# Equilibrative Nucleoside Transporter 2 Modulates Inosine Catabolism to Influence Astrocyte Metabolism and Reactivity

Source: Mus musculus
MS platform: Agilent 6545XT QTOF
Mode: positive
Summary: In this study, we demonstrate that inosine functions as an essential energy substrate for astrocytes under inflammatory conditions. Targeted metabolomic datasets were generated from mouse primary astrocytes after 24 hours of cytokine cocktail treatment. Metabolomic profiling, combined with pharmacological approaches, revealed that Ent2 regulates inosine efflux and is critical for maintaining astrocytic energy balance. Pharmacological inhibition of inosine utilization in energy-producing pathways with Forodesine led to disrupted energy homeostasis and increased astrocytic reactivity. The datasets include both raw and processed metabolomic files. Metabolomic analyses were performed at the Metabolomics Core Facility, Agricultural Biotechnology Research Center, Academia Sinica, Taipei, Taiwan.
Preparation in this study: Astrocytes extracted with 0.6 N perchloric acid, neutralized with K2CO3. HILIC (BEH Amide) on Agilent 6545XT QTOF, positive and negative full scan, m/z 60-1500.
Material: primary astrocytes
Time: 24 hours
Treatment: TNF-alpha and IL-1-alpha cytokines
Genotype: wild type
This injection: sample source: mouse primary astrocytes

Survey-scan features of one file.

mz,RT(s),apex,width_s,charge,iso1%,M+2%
1191.851,51,3.9e2,5,-,-,-
372.976,51,7.6e2,10,-,-,-
468.388,51,7.2e2,2,-,-,-
838.908,51,7.0e2,10,-,-,-
1076.867,51,6.2e2,7,-,-,-
512.414,51,4.9e2,2,-,-,-
959.885,51,4.2e2,10,-,-,-
532.382,51,3.6e2,2,-,-,-
955.890,52,7.7e2,7,-,-,-
604.944,52,7.6e2,11,-,-,-
602.946,52,6.0e2,8,-,-,-
387.192,52,1.3e3,3,-,-,-
719.928,52,1.1e3,7,-,-,-
489.958,52,7.0e2,12,-,-,-
842.901,52,3.4e2,5,-,-,-
953.891,52,2.6e2,4,-,-,-
1074.870,53,7.1e2,7,-,-,-
836.911,53,2.7e2,6,-,-,-
725.920,54,6.4e2,7,-,-,-
138.127,54,3.1e2,3,-,-,-
1193.849,54,3.0e2,4,-,-,-
1072.872,55,6.5e2,6,-,-,-
840.904,55,6.9e2,8,-,-,-
253.996,55,6.2e2,6,-,-,-
59.049,56,9.6e2,3,-,-,-
432.279,56,8.9e2,2,-,-,-
218.210,56,8.2e2,2,-,-,-
388.253,56,7.6e2,3,-,-,-
476.305,56,5.0e2,2,-,-,-
122.096,56,3.4e2,5,-,-,-
101.008,57,8.2e2,4,-,-,-
344.227,57,6.4e2,2,-,-,-
398.241,57,4.3e2,4,-,-,-
143.018,57,8.4e2,4,-,-,-
158.996,57,5.9e2,4,-,-,-
305.157,57,5.2e2,4,-,-,-
138.910,57,4.0e2,6,-,-,-
473.263,58,1.3e3,10,1,28,-
141.109,58,8.0e2,5,-,-,-
84.995,58,4.6e2,3,-,-,-
142.035,58,3.8e2,6,-,-,-
179.937,58,3.5e2,4,-,-,-
434.312,58,1.0e3,7,-,-,-
152.070,58,6.2e2,14,-,-,-
163.959,58,4.8e2,8,-,-,-
728.877,59,4.1e2,19,-,-,-
84.000,59,3.3e2,6,-,-,-
726.880,59,5.4e2,21,-,-,-
112.112,59,3.7e2,5,-,-,-
146.165,60,7.1e2,12,-,-,-
99.971,60,4.1e2,5,-,-,-
194.117,60,1.3e3,12,-,-,-
261.130,60,5.5e2,10,-,-,-
104.107,61,6.8e2,14,-,-,-
254.006,61,5.3e2,7,-,-,-
175.152,61,3.4e2,9,-,-,-
129.138,62,7.7e2,8,-,-,-
127.122,62,4.3e2,7,-,-,-
165.054,62,3.6e2,4,-,-,-
387.192,62,2.7e2,5,-,-,-
203.222,62,8.7e2,7,-,-,-
225.131,62,6.9e2,12,-,-,-
72.080,62,5.2e2,4,-,-,-
222.112,62,4.4e2,15,-,-,-
118.013,63,3.5e2,3,-,-,-
89.108,63,4.0e2,5,-,-,-
141.138,63,3.8e2,3,-,-,-
490.919,63,2.9e2,4,-,-,-
168.011,63,2.9e2,3,-,-,-
122.096,64,2.4e2,3,-,-,-
346.015,64,4.8e2,4,-,-,-
129.102,65,5.7e2,15,-,-,-
492.916,65,3.4e2,17,-,-,-
373.936,65,4.4e2,20,-,-,-
217.104,67,8.9e2,11,-,-,-
283.174,67,7.2e2,12,-,-,-
139.087,67,6.2e2,8,-,-,-
133.086,67,6.1e2,5,-,-,-
118.978,67,4.8e2,5,-,-,-
368.015,67,4.3e2,10,-,-,-
239.148,67,1.2e3,9,-,-,-
227.176,67,1.0e3,3,-,-,-
366.000,67,9.0e2,3,-,-,-
202.179,67,7.9e2,13,-,-,-
286.997,67,5.2e2,6,-,-,-
81.045,67,5.1e2,10,-,-,-
173.078,67,4.1e2,2,-,-,-
82.052,67,4.0e2,2,-,-,-
157.096,68,1.4e3,4,-,-,-
227.223,68,1.2e3,14,-,-,-
158.165,68,6.0e2,15,-,-,-
402.069,68,4.6e2,2,-,-,-
126.071,68,3.9e2,2,-,-,-
255.181,68,5.7e2,6,-,-,-
386.083,69,7.6e2,5,-,-,-
90.935,70,2.5e2,4,-,-,-
731.836,70,3.2e2,6,-,-,-
387.193,71,3.1e2,4,-,-,-
425.361,71,3.7e2,30,-,-,-
314.062,71,3.2e2,5,-,-,-
427.377,72,6.3e2,10,-,-,-
109.064,72,6.1e2,4,-,-,-
391.283,72,3.9e2,32,-,-,-
251.981,72,3.3e2,7,-,-,-
102.127,73,9.2e2,6,-,-,-
139.972,73,7.0e2,12,-,-,-
375.934,73,4.5e2,20,-,-,-
209.154,73,3.8e2,7,-,-,-
267.157,73,3.1e2,2,-,-,-
109.101,73,8.8e2,11,-,-,-
211.133,73,4.9e2,14,-,-,-
253.179,73,3.3e2,2,-,-,-
141.969,73,2.7e2,3,-,-,-
155.945,74,1.3e3,6,-,-,-
167.107,74,1.1e3,12,-,-,-
183.102,74,5.4e2,44,-,-,-
101.040,74,4.9e2,3,-,-,-
389.911,74,3.2e2,3,-,-,-
178.873,74,3.2e2,4,-,-,-
721.926,74,2.9e2,2,-,-,-
79.054,74,1.2e3,5,-,-,-
111.044,74,5.4e2,10,-,-,-
179.106,74,4.5e2,13,-,-,-
239.127,74,3.8e2,4,-,-,-
193.142,74,3.6e2,3,-,-,-
142.091,74,3.1e2,2,-,-,-
277.180,74,2.9e2,2,-,-,-
139.075,75,1.1e3,8,-,-,-
99.044,75,1.1e3,11,-,-,-
212.143,75,1.0e3,5,-,-,-
317.173,75,6.0e2,3,-,-,-
155.107,75,5.7e2,8,-,-,-
192.137,75,4.9e2,3,-,-,-
55.989,75,4.8e2,7,-,-,-
135.116,75,4.1e2,4,-,-,-
166.061,75,4.0e2,5,-,-,-
203.976,75,3.7e2,6,-,-,-
157.943,75,3.7e2,5,-,-,-
255.120,75,3.4e2,4,-,-,-
107.072,75,1.3e3,5,-,-,-
106.066,75,1.3e3,5,-,-,-
83.050,75,1.1e3,5,-,-,-
88.112,75,9.1e2,5,-,-,-
159.059,75,6.4e2,5,-,-,-
198.126,75,6.4e2,3,-,-,-
226.158,75,6.2e2,5,-,-,-
224.201,75,4.2e2,4,-,-,-
164.107,75,4.1e2,5,-,-,-
172.112,75,3.6e2,4,-,-,-
57.034,75,3.3e2,8,-,-,-
255.158,75,3.2e2,4,-,-,-
235.019,76,1.3e3,6,-,-,-
120.081,76,1.1e3,5,-,-,-
288.289,76,9.1e2,7,-,-,-
84.002,76,9.0e2,6,-,-,-
195.137,76,8.1e2,6,-,-,-
176.875,76,7.9e2,6,-,-,-
118.013,76,6.7e2,8,-,-,-
55.054,76,6.3e2,8,-,-,-
178.122,76,6.0e2,5,-,-,-
161.107,76,5.4e2,4,-,-,-
182.153,76,5.4e2,4,-,-,-
213.146,76,4.5e2,4,-,-,-
165.091,76,4.5e2,4,-,-,-
240.196,76,4.4e2,4,-,-,-
222.149,76,3.7e2,5,-,-,-
251.126,76,3.7e2,7,-,-,-
204.140,76,3.6e2,4,-,-,-
166.122,76,3.5e2,5,-,-,-
197.118,76,2.7e2,3,-,-,-
372.140,76,1.4e3,3,-,-,-
178.158,76,1.1e3,5,-,-,-
461.043,76,8.5e2,4,-,-,-
124.109,76,6.6e2,4,-,-,-
329.157,76,5.9e2,7,-,-,-
374.944,76,5.7e2,4,-,-,-
390.919,76,5.2e2,4,-,-,-
346.124,76,4.9e2,3,-,-,-
180.102,76,4.7e2,7,-,-,-
270.978,76,4.4e2,3,-,-,-
483.024,76,4.1e2,2,-,-,-
147.092,76,4.1e2,3,-,-,-
248.052,76,4.0e2,3,-,-,-
70.995,76,3.8e2,3,-,-,-
144.081,76,3.6e2,3,-,-,-
154.123,77,1.4e3,5,-,-,-
198.148,77,1.3e3,3,-,-,-
237.195,77,1.3e3,4,-,-,-
128.106,77,1.2e3,3,-,-,-
101.060,77,1.1e3,11,-,-,-
141.091,77,6.4e2,11,-,-,-
93.070,77,6.0e2,23,-,-,-
109.076,77,5.7e2,18,-,-,-
181.123,77,5.6e2,10,-,-,-
135.104,77,5.3e2,4,-,-,-
94.065,77,5.1e2,6,-,-,-
140.107,77,4.6e2,5,-,-,-
205.133,77,4.3e2,4,-,-,-
90.091,77,4.2e2,5,-,-,-
184.133,77,3.8e2,2,-,-,-
